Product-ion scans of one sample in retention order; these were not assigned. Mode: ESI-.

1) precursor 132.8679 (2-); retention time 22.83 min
mass|RA
71.013|118
96.970|57
115.004|253
132.868|10000

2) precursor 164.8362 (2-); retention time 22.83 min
mass|RA
93.034|74
164.836|10000

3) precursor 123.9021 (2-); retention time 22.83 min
mass|RA
74.116|54
82.041|99
123.902|10000

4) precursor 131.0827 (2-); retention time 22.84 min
mass|RA
59.013|84
83.061|107
85.066|67
85.077|71
87.045|319
131.083|10000

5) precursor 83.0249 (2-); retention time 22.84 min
mass|RA
62.798|64
65.014|895
65.194|66
65.998|167
67.548|65
68.001|525
70.643|69
70.695|78
71.555|66
83.025|10000
89.004|74
91.632|122
91.634|150
93.295|67

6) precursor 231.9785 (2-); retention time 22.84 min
mass|RA
59.013|10000
187.989|805

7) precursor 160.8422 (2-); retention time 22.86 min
mass|RA
160.842|10000
160.893|142
160.914|85
161.093|70

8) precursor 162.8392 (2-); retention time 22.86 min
mass|RA
162.839|10000
162.894|264

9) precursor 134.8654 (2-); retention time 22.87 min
mass|RA
134.865|10000
135.045|101
135.051|53

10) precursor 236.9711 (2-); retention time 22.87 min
mass|RA
59.013|10000
133.968|867
177.958|723

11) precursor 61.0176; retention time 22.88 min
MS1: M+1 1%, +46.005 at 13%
mass|RA
60.988|66
60.993|52
61.018|10000

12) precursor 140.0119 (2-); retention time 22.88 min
mass|RA
78.959|10000
140.012|906

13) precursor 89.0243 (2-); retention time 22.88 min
mass|RA
52.572|176
53.431|174
55.375|187
56.549|184
57.404|177
59.013|1245
60.992|249
67.477|174
73.418|177
77.198|176
89.024|10000
91.253|232
94.987|181
99.955|197

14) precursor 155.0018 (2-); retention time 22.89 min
mass|RA
68.854|469
70.321|475
71.443|511
78.959|3330
81.420|501
83.884|544
84.045|547
86.431|501
90.027|481
90.276|508
96.970|10000
132.709|533
139.892|1245
172.958|771

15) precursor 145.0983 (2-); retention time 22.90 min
mass|RA
97.077|120
101.061|63
118.041|74
145.098|10000

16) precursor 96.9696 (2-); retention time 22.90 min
mass|RA
78.959|10000
96.970|2172

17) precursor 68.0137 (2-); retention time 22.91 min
mass|RA
50.003|5410
65.998|247
68.014|10000

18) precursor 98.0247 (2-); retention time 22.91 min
mass|RA
51.212|89
62.125|107
70.029|167
77.820|109
80.014|174
82.122|129
98.025|10000
102.932|106
114.539|117
119.809|104

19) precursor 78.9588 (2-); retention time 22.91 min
mass|RA
78.959|10000

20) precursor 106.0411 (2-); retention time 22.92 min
mass|RA
50.435|62
64.019|858
65.014|1038
69.082|60
70.271|59
78.328|68
83.973|66
86.759|61
92.088|57
94.233|61
101.628|66
106.041|10000
109.843|64
114.608|57

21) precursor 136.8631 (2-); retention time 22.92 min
mass|RA
59.013|195
66.034|72
78.959|51
91.634|80
92.977|85
93.035|193
96.009|54
136.863|10000

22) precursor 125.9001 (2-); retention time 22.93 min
mass|RA
125.900|10000
126.031|51

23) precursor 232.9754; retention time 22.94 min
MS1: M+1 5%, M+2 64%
mass|RA
59.013|10000
188.986|618

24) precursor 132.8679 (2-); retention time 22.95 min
mass|RA
63.584|65
71.013|126
72.993|58
115.004|323
132.868|10000

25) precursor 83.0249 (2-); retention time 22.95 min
mass|RA
52.371|52
53.137|51
60.759|53
63.435|57
65.014|844
65.213|59
65.998|248
68.001|673
83.025|10000
90.635|57

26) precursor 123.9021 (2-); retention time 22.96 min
mass|RA
82.029|70
82.041|71
123.902|10000

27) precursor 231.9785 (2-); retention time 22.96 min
mass|RA
59.013|10000
187.989|909

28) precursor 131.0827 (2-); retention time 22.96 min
mass|RA
61.338|85
65.014|129
69.034|84
69.817|79
82.130|87
83.061|80
87.045|624
89.014|108
91.069|87
91.633|117
104.025|130
115.236|96
131.083|10000
145.912|88

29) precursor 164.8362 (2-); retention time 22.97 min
mass|RA
121.029|75
164.836|10000

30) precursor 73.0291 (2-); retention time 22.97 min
mass|RA
51.157|83
57.438|92
61.127|100
62.607|103
63.825|99
66.987|92
69.510|109
73.029|10000
83.855|106

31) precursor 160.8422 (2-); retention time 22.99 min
mass|RA
145.891|51
160.842|10000

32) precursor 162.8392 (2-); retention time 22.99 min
mass|RA
119.050|70
162.839|10000

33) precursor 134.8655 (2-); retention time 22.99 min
mass|RA
134.865|10000
134.895|60
135.045|144

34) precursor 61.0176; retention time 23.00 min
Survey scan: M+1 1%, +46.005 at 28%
mass|RA
60.988|577
60.993|144
61.018|10000

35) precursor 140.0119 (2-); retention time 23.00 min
mass|RA
78.959|10000
140.012|837

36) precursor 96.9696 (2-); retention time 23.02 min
mass|RA
78.959|10000
96.970|2216

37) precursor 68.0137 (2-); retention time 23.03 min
mass|RA
50.003|4851
65.998|246
68.014|10000

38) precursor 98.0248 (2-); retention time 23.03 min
mass|RA
52.019|112
52.977|87
53.665|83
58.025|84
62.805|85
69.237|94
70.648|114
74.564|104
75.684|100
77.829|101
80.014|176
85.255|93
88.303|102
98.025|10000

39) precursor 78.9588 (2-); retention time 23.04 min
mass|RA
78.959|10000

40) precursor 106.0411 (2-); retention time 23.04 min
mass|RA
61.325|53
64.019|976
65.014|966
65.998|82
71.239|55
74.002|61
76.719|51
106.041|10000

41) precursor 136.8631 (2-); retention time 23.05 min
mass|RA
59.013|164
66.035|67
78.959|147
92.977|59
93.035|264
94.980|59
96.009|153
108.022|55
109.041|69
119.025|198
136.863|10000

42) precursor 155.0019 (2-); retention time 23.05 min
mass|RA
59.013|790
73.029|561
78.959|3367
84.045|1025
96.970|10000
111.994|566
113.061|605
113.841|725
136.918|2516
138.501|658
139.892|629
142.597|578
158.628|602
168.851|574

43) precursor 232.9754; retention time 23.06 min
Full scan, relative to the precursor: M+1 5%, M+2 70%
mass|RA
59.013|10000
188.986|590

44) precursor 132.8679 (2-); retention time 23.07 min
mass|RA
71.013|139
115.004|275
132.868|10000

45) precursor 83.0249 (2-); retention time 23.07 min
mass|RA
65.014|1011
65.998|362
68.001|717
83.025|10000
91.633|67
94.220|56

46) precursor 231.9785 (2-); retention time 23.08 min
mass|RA
59.013|10000
187.989|896

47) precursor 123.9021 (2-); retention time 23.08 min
mass|RA
123.902|10000
124.052|123

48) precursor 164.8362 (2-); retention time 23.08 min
mass|RA
93.034|69
164.836|10000

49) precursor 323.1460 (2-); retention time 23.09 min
mass|RA
59.013|10000
71.013|3936
78.959|2571
89.024|5923
96.969|1638
101.024|5132
111.020|417
113.024|1287
119.035|1986
143.083|6558
323.146|4419

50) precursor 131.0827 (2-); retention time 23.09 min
mass|RA
51.223|118
53.058|104
58.448|107
59.013|296
67.872|141
72.993|187
73.337|131
85.066|159
87.045|1156
90.357|136
97.877|117
102.280|130
110.724|119
131.083|10000

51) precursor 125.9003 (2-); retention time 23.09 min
mass|RA
82.030|51
83.025|76
125.900|10000

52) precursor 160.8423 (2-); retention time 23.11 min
mass|RA
145.891|77
160.842|10000

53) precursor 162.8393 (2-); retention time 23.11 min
mass|RA
82.041|55
119.050|66
162.839|10000

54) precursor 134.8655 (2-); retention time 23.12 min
mass|RA
134.866|10000
134.895|105
135.020|72
135.045|152
135.051|87

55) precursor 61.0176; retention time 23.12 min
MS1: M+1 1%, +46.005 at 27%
mass|RA
60.988|151
61.018|10000

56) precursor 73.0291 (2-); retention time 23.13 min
mass|RA
52.220|122
52.485|104
55.303|96
63.765|103
65.409|127
70.404|119
73.029|10000

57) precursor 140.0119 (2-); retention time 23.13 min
mass|RA
78.959|10000
140.012|726

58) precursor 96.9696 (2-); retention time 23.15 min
mass|RA
78.959|10000
96.970|2214

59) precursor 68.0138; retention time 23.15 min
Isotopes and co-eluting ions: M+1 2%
mass|RA
50.003|5176
65.998|227
68.014|10000

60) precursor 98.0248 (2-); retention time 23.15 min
mass|RA
52.075|74
56.997|77
59.769|75
62.673|76
66.220|76
70.029|81
75.385|78
79.963|100
80.014|132
95.366|76
98.025|10000
100.983|87
103.200|82
111.762|78

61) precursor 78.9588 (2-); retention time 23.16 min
mass|RA
78.959|10000

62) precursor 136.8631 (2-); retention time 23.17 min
mass|RA
59.013|97
66.034|111
67.030|60
68.014|63
78.959|241
82.029|53
83.014|70
92.977|74
93.035|289
94.030|54
94.981|88
107.025|66
119.025|222
136.863|10000

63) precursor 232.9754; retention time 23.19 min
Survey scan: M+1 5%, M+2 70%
mass|RA
59.013|10000
188.986|589

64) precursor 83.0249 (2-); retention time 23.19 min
mass|RA
65.014|829
65.998|325
68.001|694
73.833|51
81.035|58
83.025|10000
91.633|59

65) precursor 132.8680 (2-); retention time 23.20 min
mass|RA
71.013|370
72.993|65
89.024|65
115.004|969
132.868|10000

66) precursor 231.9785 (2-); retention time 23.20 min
mass|RA
59.013|10000
187.989|853

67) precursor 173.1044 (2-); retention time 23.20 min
mass|RA
131.083|10000
154.948|1869
173.105|817

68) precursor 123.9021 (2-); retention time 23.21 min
mass|RA
82.030|50
82.041|115
123.902|10000

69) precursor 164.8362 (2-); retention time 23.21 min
mass|RA
59.013|58
93.035|64
121.030|117
127.899|52
164.836|10000
170.279|50

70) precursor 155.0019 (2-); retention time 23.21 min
mass|RA
59.013|1022
71.029|889
72.993|868
78.959|5093
84.045|1484
96.970|10000
98.025|1315
101.079|764
109.977|823
136.352|812
136.918|948
138.997|815
139.893|1601
151.201|780

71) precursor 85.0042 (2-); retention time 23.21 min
mass|RA
52.873|174
57.993|763
69.191|177
76.519|223
85.004|10000
86.622|185
101.461|179

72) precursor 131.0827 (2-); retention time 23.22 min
mass|RA
53.883|251
59.013|386
59.843|201
64.062|200
65.992|213
69.206|211
74.024|303
85.066|277
87.045|1625
91.633|231
104.025|250
104.830|224
106.616|256
131.083|10000

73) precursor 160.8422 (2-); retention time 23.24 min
mass|RA
125.900|72
145.891|65
160.842|10000

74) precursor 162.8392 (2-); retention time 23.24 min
mass|RA
162.839|10000
162.894|515
162.916|61
163.077|78

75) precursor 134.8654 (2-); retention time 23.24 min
mass|RA
134.866|10000
134.895|92
135.020|95
135.045|205

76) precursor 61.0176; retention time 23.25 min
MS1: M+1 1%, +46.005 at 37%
mass|RA
60.988|205
60.993|67
61.018|10000

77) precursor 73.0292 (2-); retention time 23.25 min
mass|RA
54.739|115
56.019|104
57.996|107
62.564|121
63.184|110
70.032|110
73.029|10000
77.951|105
83.888|119

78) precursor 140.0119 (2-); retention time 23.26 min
mass|RA
78.959|10000
140.012|822

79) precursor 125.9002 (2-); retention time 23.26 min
mass|RA
65.014|57
65.998|80
82.030|68
83.025|95
98.025|71
125.900|10000

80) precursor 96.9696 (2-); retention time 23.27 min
mass|RA
78.959|10000
96.970|2167

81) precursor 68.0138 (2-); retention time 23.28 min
mass|RA
50.003|5732
65.998|246
68.014|10000

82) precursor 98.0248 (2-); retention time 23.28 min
mass|RA
59.584|94
67.556|85
70.030|90
70.708|88
71.424|103
80.014|103
81.833|98
87.093|102
93.483|89
98.025|10000
101.431|83
102.466|89
110.734|87
117.272|91

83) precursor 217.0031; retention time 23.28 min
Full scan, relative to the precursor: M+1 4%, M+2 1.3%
mass|RA
59.013|10000
96.970|572
174.993|4568
217.003|1057

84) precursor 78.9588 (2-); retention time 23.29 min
mass|RA
78.959|10000
79.030|63

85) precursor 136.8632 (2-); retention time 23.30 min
mass|RA
59.013|61
65.998|58
66.034|96
68.014|55
78.959|116
91.006|64
92.977|87
93.035|226
94.980|64
96.009|92
109.029|78
110.036|61
119.025|190
136.863|10000

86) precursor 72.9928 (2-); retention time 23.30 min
mass|RA
52.464|346
56.377|284
56.673|293
57.592|311
58.261|269
62.817|290
65.601|284
67.613|275
70.826|314
70.924|324
70.976|308
72.993|10000
82.272|372

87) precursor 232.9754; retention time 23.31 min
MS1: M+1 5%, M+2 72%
mass|RA
59.013|10000
188.986|655

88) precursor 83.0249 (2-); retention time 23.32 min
mass|RA
65.014|964
65.998|282
68.001|727
71.287|51
81.034|50
83.025|10000
91.633|54
96.871|52

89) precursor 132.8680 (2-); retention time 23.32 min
mass|RA
71.013|178
115.004|472
132.868|10000

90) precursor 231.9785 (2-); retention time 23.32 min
mass|RA
59.013|10000
187.989|991

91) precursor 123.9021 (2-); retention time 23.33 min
mass|RA
123.902|10000
124.041|83
124.052|89

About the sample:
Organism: Mus musculus
Acquired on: Thermo Exactive Plus Orbitrap
Study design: Mouse bone marrow-derived macrophages were stimulated with LPS, cystine starvation, or both to study a lytic cell death driven by innate immune signaling and metabolic disruption. Polar metabolites were profiled by untargeted HILIC LC-MS in positive and negative modes.
Material: bone marrow-derived macrophages
Time: 9 h
Treatment: cystine starvation
Method: HILIC, negative mode
Genotype: wild type
Title: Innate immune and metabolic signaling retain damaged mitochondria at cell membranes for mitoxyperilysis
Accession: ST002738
